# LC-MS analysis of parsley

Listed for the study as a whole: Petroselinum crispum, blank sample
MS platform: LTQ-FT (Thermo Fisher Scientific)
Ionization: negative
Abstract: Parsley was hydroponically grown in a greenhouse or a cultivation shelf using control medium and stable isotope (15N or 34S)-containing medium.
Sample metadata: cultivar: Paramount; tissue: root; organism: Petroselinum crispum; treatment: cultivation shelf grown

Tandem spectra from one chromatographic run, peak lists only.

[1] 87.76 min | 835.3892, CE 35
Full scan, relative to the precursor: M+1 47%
strong (>30%): 321.2886 355.4012 417.3718 496.9213 695.0045 751.1292 757.7654 816.3912 818.7689
medium (5-30%): 339.3259 465.1677 508.4677 514.5579 612.4086 619.5165 777.3224 790.7498 799.4012

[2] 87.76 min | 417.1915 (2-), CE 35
strong (>30%): 297.2856 299.2361 355.2051 399.1518
medium (5-30%): 311.1716 313.3389 325.2595 357.2118 373.2389
weak (<5%): 184.9686 273.3544 327.1421 329.2859 337.2174 339.3571 343.1493 371.1338 389.1681

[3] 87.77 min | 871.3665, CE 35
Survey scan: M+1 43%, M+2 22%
strong (>30%): 269.2316 482.3254 543.3337 545.2117 552.9142 723.5507 743.9838 781.1299 812.7578 836.8073 855.5176
medium (5-30%): 512.5554 685.3168 704.8827 750.4461 801.7147 829.4981 853.7185

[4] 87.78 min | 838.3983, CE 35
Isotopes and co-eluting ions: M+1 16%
strong (>30%): 507.9746 697.3356 742.3697 820.4870
medium (5-30%): 301.2434 391.1995 463.3623 506.2786 533.8077 609.2756 720.4324 733.4477 760.8630 775.5773 777.2916 792.9004 805.1390 819.0875

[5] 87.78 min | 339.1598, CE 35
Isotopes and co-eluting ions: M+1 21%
strong (>30%): 295.1864
medium (5-30%): 207.1378 267.2507 311.2001
weak (<5%): 321.2637

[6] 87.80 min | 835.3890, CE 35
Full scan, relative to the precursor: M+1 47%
strong (>30%): 451.8530 703.3256 791.7775 817.3347
medium (5-30%): 269.1573 293.3307 416.8868 454.3340 481.5597 489.5461 523.3116 541.3123 715.8637 728.8701 741.5572 777.0653 816.6251 820.7867

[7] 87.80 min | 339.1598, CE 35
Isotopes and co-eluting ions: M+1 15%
strong (>30%): 295.2223
medium (5-30%): 207.1485 267.2907 311.2734
weak (<5%): 321.2934

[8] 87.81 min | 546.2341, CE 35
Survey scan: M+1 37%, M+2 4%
strong (>30%): 340.1553 418.0984 501.3160 529.4072
medium (5-30%): 175.1286 269.8992 338.3220 339.2201 356.2554 358.0438 388.2927 398.7750 403.3146 446.2351 455.3217 491.6935 500.6796 509.1342

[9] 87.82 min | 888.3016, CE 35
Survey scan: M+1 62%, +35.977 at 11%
strong (>30%): 828.1632
medium (5-30%): 526.0558 768.2284 827.5471
weak (<5%): 498.4204 586.0217 646.1185 828.7869 852.2684

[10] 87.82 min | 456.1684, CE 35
strong (>30%): 174.9547 175.9658 356.2773
medium (5-30%): 314.1137 340.2662 358.4078 400.1931 409.3606 418.2816
weak (<5%): 176.9506 209.8064 330.0483 344.0394 374.4575 382.2621 411.8901 437.2497 441.3112

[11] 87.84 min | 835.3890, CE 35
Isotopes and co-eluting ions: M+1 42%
strong (>30%): 587.1201 601.3912 715.5532 743.3655 775.9421 791.4610 817.7207
medium (5-30%): 341.3862 347.3506 471.5140 493.0568 532.0395 561.5475 656.7650 685.1861 746.4733 770.3154 772.8329

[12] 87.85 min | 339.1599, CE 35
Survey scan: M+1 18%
strong (>30%): 295.1814
medium (5-30%): 207.1197 267.3009 311.2039
weak (<5%): 182.1160 253.2324 283.2878 321.4004

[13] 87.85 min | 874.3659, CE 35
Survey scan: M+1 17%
strong (>30%): 391.0978 677.6490 678.5034 703.7270 746.1074 814.1807 828.2168 829.9437 837.3781 839.9898 857.7483
medium (5-30%): 372.3726 546.4040 601.6344 711.4286 719.7443 772.4634 867.5011

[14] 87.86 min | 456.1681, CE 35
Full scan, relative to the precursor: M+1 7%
strong (>30%): 174.9568 175.9880 356.2142
medium (5-30%): 314.2420 340.0711 355.0452 358.2708 370.4085 400.0888 409.4437 410.3958 418.0831
weak (<5%): 177.0230 288.2924 368.2704 372.4003 382.1412 438.1417

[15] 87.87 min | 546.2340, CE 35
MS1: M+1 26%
strong (>30%): 175.0550 339.2755 340.3268 355.2376 356.2365 417.9534 509.2254
medium (5-30%): 161.1540 176.1774 372.3686 399.7709 449.2966 455.0367 491.1852 493.3879 511.3311 529.4859 532.4278

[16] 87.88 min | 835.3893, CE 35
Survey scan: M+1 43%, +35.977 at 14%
strong (>30%): 504.1213 506.1867 550.4498 567.3817 583.4053 610.6801 789.6835 790.4069 791.5213 793.1432 817.1541 818.5724
medium (5-30%): 499.2726 570.4077 588.2645 699.6739 775.6234 801.4691

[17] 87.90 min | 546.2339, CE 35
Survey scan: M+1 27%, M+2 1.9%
strong (>30%): 175.0349 301.2476 310.1682 339.7815 344.1690 356.0833 371.8572 400.1000 418.4358 459.1791 509.2261 529.3834 537.9380
medium (5-30%): 345.2781 358.3398 381.0139 446.2009 511.5899

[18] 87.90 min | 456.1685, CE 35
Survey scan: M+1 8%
strong (>30%): 174.9653 176.0212 356.3067 400.1102
medium (5-30%): 177.0152 314.3678 338.3433 339.7036 340.3302 355.2494 358.3664 370.2540 399.0302 408.8501 409.4612 410.4307 418.2086 438.4320

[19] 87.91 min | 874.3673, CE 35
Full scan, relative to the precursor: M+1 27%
strong (>30%): 596.7941 814.3131 826.5787 827.5739 839.4223 842.7245
medium (5-30%): 306.2030 400.2282 415.2708 427.4385 564.8907 572.0308 583.4407 693.9056 786.5797 800.7554 845.8458 856.1347

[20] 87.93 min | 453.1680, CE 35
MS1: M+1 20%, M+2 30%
strong (>30%): 175.0193 355.1991 407.3376
medium (5-30%): 313.1859 339.3237 357.1985 399.0585 417.1342
weak (<5%): 273.2977 299.2554 311.2324 325.2099 329.1866 337.2739 343.3885 369.1167 381.3453 435.0790

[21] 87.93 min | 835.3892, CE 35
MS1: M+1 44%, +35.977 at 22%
strong (>30%): 271.1273 339.2697 443.3979 506.0699 563.4265 648.4721 675.0328 724.3586 747.8041 759.3298 790.4505 792.2066 803.6640
medium (5-30%): 355.1802 469.0047 541.7266 762.4092 799.2679

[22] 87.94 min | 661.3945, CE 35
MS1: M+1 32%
strong (>30%): 339.3536 367.1339 422.7672 427.2739 515.3638 544.8782 561.9290 597.9999 615.1563 617.3619 642.8140 643.4945 645.2840
medium (5-30%): 295.0915 438.9188 463.4791 542.2435 625.8046

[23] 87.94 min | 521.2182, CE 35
strong (>30%): 175.9088 191.0243 235.0865 285.2440 433.4061 434.4020
medium (5-30%): 152.9325 164.0098 209.0980 212.1509 213.0535 284.1583 296.1193 467.2955 474.6591 477.0807 491.1866 503.5313

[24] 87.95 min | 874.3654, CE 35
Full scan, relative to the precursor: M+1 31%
strong (>30%): 516.6630 614.8814 647.4317 654.9363 688.2421 814.5945 828.3152 829.4601 857.3448 871.9637
medium (5-30%): 538.2120 566.2781 592.9945 605.1965 631.5318 677.7544 685.5264 758.6126

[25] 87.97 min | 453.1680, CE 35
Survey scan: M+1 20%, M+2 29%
strong (>30%): 174.9569 355.2753 407.3075
medium (5-30%): 313.2106 339.2213 357.3232 381.2541 399.1300 417.3133
weak (<5%): 299.2329 311.2436 325.2568 337.3377 369.1893 416.6864 435.0091

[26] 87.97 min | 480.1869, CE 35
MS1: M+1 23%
strong (>30%): 175.0504 255.2968 339.2553 398.8509
medium (5-30%): 295.3590 313.3368 319.0468 337.3022 355.1981 369.3268 381.3325 417.2373 433.1917 434.3181 461.2812 462.5098
weak (<5%): 237.9070 340.0529

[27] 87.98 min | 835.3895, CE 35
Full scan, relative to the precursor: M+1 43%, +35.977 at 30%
strong (>30%): 506.1909 585.2289 618.5730 689.3930 763.7668 790.6902 791.6331 792.7428 794.3276 817.3152 818.8651
medium (5-30%): 526.2833 624.5897 631.2436 708.2540 777.5173 780.0638 789.9395

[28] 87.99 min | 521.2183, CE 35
strong (>30%): 235.1102 285.1628 433.3491 434.3719 485.2753 503.0703
medium (5-30%): 163.9594 165.0743 176.0861 191.0413 209.0402 284.1937 339.2794 438.3862 467.4313 475.2227 477.2407 505.5622

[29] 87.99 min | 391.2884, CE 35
strong (>30%): 345.2492 373.3976
medium (5-30%): 279.2305 327.3173 331.6761 337.1057 347.3753 363.2258
weak (<5%): 217.1511 288.9622 301.2433 305.9976 306.9977 371.7267

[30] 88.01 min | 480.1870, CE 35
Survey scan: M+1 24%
strong (>30%): 175.0338 339.2128 355.3787 417.0328 461.5002
medium (5-30%): 242.0812 260.1398 281.1703 373.1175 380.6961 399.0547 415.2356 433.2017 434.1839 436.9268 444.3886 449.7332 459.3991

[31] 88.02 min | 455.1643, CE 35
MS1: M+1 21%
strong (>30%): 175.0378 355.2546 408.3700
medium (5-30%): 176.0267 313.3033 339.2365 356.2874 357.2925 399.0745 400.1510 409.3679 417.0293
weak (<5%): 177.0314 311.3238 314.3300 340.2152 373.2108 381.2172

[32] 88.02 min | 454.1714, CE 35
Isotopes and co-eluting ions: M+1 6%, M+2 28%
strong (>30%): 174.9841 176.0830 356.3199 407.3698 408.3222
medium (5-30%): 300.2615 312.2841 314.3647 339.2537 340.1093 358.4020 399.0067 400.1624 418.1355
weak (<5%): 210.2440 313.1091 382.2224 410.2905

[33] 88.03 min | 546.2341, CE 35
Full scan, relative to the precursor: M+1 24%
strong (>30%): 175.0723 339.3086 355.3228 399.1348 508.1411 527.5148 537.0966
medium (5-30%): 270.2024 297.3373 307.3119 313.0305 369.1281 381.3715 389.4507 496.2988 514.2274 528.4113 531.2462

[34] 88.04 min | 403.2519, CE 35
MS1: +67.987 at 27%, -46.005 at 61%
strong (>30%): 339.1880 357.1916 359.1295 385.2231
medium (5-30%): 150.8887 175.9835 275.1831 310.9998 313.2572 315.1615 323.3480 329.0722 366.9538 383.1568 386.4732 387.2943 388.1205
weak (<5%): 315.9185

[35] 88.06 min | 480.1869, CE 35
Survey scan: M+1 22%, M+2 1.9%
strong (>30%): 255.2600 355.2377
medium (5-30%): 175.0881 219.0689 224.1134 231.0525 266.1859 339.3192 373.4052 398.9341 408.2865 417.4363 433.1933 434.5293 435.2705 436.0150 462.4389 463.2950

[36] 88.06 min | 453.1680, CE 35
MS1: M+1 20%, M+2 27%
strong (>30%): 174.9650 355.1888 408.4003
medium (5-30%): 176.0521 339.1323 356.3139 357.3785 399.0421 409.3748 417.1470
weak (<5%): 311.1437 312.8609 381.3279 400.0571 401.2755 407.2882 411.3087 437.0826

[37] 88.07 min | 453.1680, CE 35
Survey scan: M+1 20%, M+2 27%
strong (>30%): 174.9907 407.3532 408.3564
medium (5-30%): 176.0471 314.3832 340.1484 355.2203 356.2726 358.1326 399.2856 400.1778 418.1676 436.0484
weak (<5%): 339.2734 369.2273 410.2757 434.7801 439.3647

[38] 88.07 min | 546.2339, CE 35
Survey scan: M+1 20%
strong (>30%): 175.1130 339.1158 357.3762 502.4443 508.2066 509.9793
medium (5-30%): 269.2350 343.1552 355.3914 369.2208 373.4572 399.1210 426.1418 432.2000 483.6962 514.0577 515.2267 531.6465

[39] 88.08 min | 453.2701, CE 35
strong (>30%): 174.9427 355.2294 407.3619
medium (5-30%): 313.2660 339.2250 357.2256 399.2198 417.1891 434.9384
weak (<5%): 273.0909 299.2416 311.3324 337.4135 373.2770 381.2042

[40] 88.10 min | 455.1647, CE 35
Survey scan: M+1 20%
strong (>30%): 174.9274 355.2728 408.3540 409.3507
medium (5-30%): 176.1045 273.0908 313.2198 339.2275 356.2856 357.3892 369.2355 381.2700 399.0492 407.4672 411.3015 417.1870 419.2765 436.7773

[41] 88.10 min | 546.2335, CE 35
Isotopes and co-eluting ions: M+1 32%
strong (>30%): 174.9665 285.9219 311.2246 313.2197 339.1736 357.4030 399.1924 487.9612 500.5000 508.2527 514.1500 528.5396
medium (5-30%): 337.0624 355.1459 462.2438 478.2578 502.0624 510.1238

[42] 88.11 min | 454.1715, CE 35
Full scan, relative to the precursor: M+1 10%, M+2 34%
strong (>30%): 175.0380 407.3648 408.3976
medium (5-30%): 175.9592 340.2167 355.2335 356.2164 358.1364 399.1864 400.0684 434.9664 435.8709
weak (<5%): 314.3152 365.2854 382.3484 410.1556 418.2626 444.0896

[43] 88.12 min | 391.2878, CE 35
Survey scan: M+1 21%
strong (>30%): 345.2442 373.2232
medium (5-30%): 327.2991 347.2908 374.4408
weak (<5%): 236.0575 299.2473 337.1804 348.3412 349.1513 355.3412

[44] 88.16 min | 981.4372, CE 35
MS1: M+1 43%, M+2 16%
strong (>30%): 679.3060 723.2949 739.2015 865.2098 931.8201 963.1810
medium (5-30%): 413.2675 447.4081 463.0593 480.9762 593.2893 607.6603 645.3749 655.5839 744.4752 747.3219 843.5170 937.2103

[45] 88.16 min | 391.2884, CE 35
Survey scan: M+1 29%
strong (>30%): 345.3814 373.2773
medium (5-30%): 299.2128 327.3591 337.2667 344.7211 347.0486
weak (<5%): 304.9725 355.2323 363.3390 371.3915 374.3361

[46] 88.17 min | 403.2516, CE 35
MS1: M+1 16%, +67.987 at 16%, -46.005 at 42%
strong (>30%): 339.2743 357.3165 385.3676
medium (5-30%): 213.9703 215.1324 271.1509 289.2792 299.0720 309.1990 314.9759 326.8240 359.3893 363.2147 382.8824 383.6693 386.6612 388.1355
weak (<5%): 254.2253

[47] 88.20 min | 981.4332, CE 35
strong (>30%): 403.4026 429.3906 447.0908 465.3963 481.3130 645.3154 657.4856 723.4490 739.2776 835.6954 912.5131 929.4857 936.5670 963.4521
medium (5-30%): 591.4951 677.3884 804.3832 913.9578

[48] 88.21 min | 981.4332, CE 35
strong (>30%): 365.3384 481.0952 576.3134 592.5105 723.2910 724.5232 913.3663 963.9700
medium (5-30%): 411.2113 449.1957 482.1082 574.1080 679.8873 680.8591 740.1943 820.2522 911.9537 936.5245

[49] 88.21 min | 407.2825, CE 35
strong (>30%): 389.3573
medium (5-30%): 343.2999

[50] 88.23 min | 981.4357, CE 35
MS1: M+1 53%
strong (>30%): 481.1935 723.4281
medium (5-30%): 352.3428 403.2059 429.2168 473.3584 575.6268 586.4167 643.1898 679.1953 687.4420 689.8047 739.4572 841.5853 919.0634 937.7131 947.5353 961.8267

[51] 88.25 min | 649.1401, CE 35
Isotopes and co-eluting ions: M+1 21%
strong (>30%): 605.3555
medium (5-30%): 272.7152 355.1868 391.3220 474.6646 500.5964 504.6731 533.2402 541.7281 570.8918 630.7690 634.2699
weak (<5%): 329.0467 356.0840 391.9481 584.6260 593.3653 610.5651

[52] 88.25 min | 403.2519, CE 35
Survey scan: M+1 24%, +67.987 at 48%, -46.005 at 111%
strong (>30%): 339.2453 357.1681 359.3138 385.2234 387.4074
medium (5-30%): 225.2658 262.9419 277.0391 321.1703 341.6581 375.3130
weak (<5%): 134.9308 182.0196 252.9599 257.2879 285.3027 318.0941 328.9258

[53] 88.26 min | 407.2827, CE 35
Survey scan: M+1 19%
strong (>30%): 389.3634
medium (5-30%): 343.2692

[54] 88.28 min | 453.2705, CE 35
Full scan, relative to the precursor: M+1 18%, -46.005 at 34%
strong (>30%): 407.3293
medium (5-30%): 175.0345 355.3271
weak (<5%): 339.2973 399.1469 417.2037 435.2643

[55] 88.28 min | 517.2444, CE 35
strong (>30%): 417.3015 459.3201 463.1624 473.2795 478.7705 482.0757 499.1089
medium (5-30%): 199.0747 256.2785 326.1916 363.4304 369.2137 405.2183 410.4568 435.0598 448.0972 471.2075 489.0358

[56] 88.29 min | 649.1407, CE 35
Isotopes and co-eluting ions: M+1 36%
strong (>30%): 605.3022 631.6130
medium (5-30%): 292.7014 387.3886 407.3629 445.1573 465.0529 504.4355 515.1994 521.3409 529.0508 530.6901 595.2675 603.2796 627.9943 641.2377
weak (<5%): 277.2002 304.9443

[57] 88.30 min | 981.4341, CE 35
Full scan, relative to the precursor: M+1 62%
strong (>30%): 655.8616 679.9399 869.7959 908.2523 938.5277 951.7721 964.4874 978.4940
medium (5-30%): 318.1071 627.4208 646.6805 681.7965 706.4557 723.9791 740.2396 801.3945 907.4962 919.3009

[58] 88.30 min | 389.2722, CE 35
strong (>30%): 371.2771
medium (5-30%): 343.2594 372.3172 373.3138
weak (<5%): 289.0265

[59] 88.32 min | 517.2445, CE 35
strong (>30%): 345.3372 419.1121 454.4744 463.3205 473.1547 499.2900 501.9809 508.8084
medium (5-30%): 297.9490 373.1816 385.0892 413.4114 417.3776 448.1060 457.6879 473.7921 479.0306 500.0482

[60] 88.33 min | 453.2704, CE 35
strong (>30%): 407.4375
medium (5-30%): 175.0221 355.3002
weak (<5%): 339.2088 399.1578 417.0804 435.2894

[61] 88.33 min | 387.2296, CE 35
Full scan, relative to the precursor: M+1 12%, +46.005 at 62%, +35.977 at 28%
strong (>30%): 341.2385 369.4346 371.3375
medium (5-30%): 124.9659 191.0883 207.0222 261.1425 290.2896 303.3774 315.3180 316.2701 342.2436 343.2451 344.3918 372.4185
weak (<5%): 274.2765 299.1655 326.8233

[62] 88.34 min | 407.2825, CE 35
strong (>30%): 389.3269
weak (<5%): 343.2698

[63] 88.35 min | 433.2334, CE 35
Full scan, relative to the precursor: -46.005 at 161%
strong (>30%): 387.1995
medium (5-30%): 369.3307 388.7771 397.4307 414.9904
weak (<5%): 152.9153 206.9470 214.0957 239.0701 308.3450 359.3790 367.3861 383.2838 390.1714 390.9117 401.0161 411.8250 417.4869

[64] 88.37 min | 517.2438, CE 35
strong (>30%): 245.9001 260.9210 454.5029 463.4529 471.3453 473.0254 473.6675 475.3428 499.4536
medium (5-30%): 357.1903 381.0293 389.3997 416.3885 443.9549 445.4390 457.9552 474.2845 501.2924

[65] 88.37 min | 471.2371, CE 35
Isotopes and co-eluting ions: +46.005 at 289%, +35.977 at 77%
strong (>30%): 305.2973 409.3211 427.2407 435.3220 453.2932
medium (5-30%): 140.9481 162.9513 217.0950 219.0927 224.9382 233.1823 237.0292 243.1383 261.1469 273.0664 417.2885 424.9927 452.4129

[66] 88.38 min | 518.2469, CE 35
strong (>30%): 472.1501 475.7253 482.1258 500.5854 501.4966
medium (5-30%): 223.1601 265.0867 297.9987 328.1386 359.3510 448.2095 449.0109 455.4626 474.4503 490.7487 499.7158 503.5059 509.7616

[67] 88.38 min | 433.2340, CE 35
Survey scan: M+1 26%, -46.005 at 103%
strong (>30%): 387.3199
medium (5-30%): 152.8945 369.3117 389.3280 397.1631 417.2552
weak (<5%): 197.0569 223.1475 311.0768 341.1824 343.4100 365.0437 398.1366 406.2779 414.7890 416.2686 418.1041

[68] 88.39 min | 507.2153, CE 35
strong (>30%): 196.0331 460.9301 463.3397 471.4179 489.6626 492.3177
medium (5-30%): 165.1517 275.2978 279.2342 286.1027 305.3041 354.3738 401.3197 439.5140 443.1446 449.1836 462.1784 487.4814

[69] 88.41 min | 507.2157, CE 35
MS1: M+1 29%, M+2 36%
strong (>30%): 463.3348 471.1478 489.0613
medium (5-30%): 196.0294 227.2048 237.2229 249.3006 261.1672 263.2569 286.3063 354.4348 379.3017 444.3307 460.4113 465.9505 475.0518 489.9294 492.4679

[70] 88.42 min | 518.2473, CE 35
strong (>30%): 500.3681 501.3906 503.7497
medium (5-30%): 258.2813 265.3336 279.0476 359.3478 416.2677 446.3621 453.7053 464.4121 471.9056 474.3882 475.5043 477.4840 482.3993 483.2700 486.6741

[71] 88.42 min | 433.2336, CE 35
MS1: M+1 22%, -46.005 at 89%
strong (>30%): 387.2333
medium (5-30%): 369.3413 397.1079 415.1972
weak (<5%): 248.9271 277.2808 283.2068 317.3953 343.2765 371.4069 384.7701 388.1927 389.0636 398.1288 401.1087

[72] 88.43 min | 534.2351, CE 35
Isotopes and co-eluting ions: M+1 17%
strong (>30%): 498.1064 516.2788
medium (5-30%): 219.9220 244.7896 258.1053 279.2349 282.2299 285.0443 298.8607 399.1946 464.9753 490.6799 496.3148 497.2177 499.3387 504.3993 515.6165 517.3011

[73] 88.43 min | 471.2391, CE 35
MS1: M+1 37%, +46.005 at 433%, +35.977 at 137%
strong (>30%): 261.1590 305.1781 409.3814 426.0034 427.4049 453.4189
medium (5-30%): 217.1881 237.1881 263.0592 279.2957 365.4212 415.0538 424.7842 426.6818 435.2912 437.9101 454.3341 457.4025

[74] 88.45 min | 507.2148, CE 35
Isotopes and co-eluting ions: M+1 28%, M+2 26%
strong (>30%): 260.9950 460.6506 463.3383 471.4391 488.7776 489.4435
medium (5-30%): 202.2289 247.8615 291.3250 293.2775 325.3450 416.2859 431.3944 435.2045 448.5459 469.1912 479.2365 492.3271
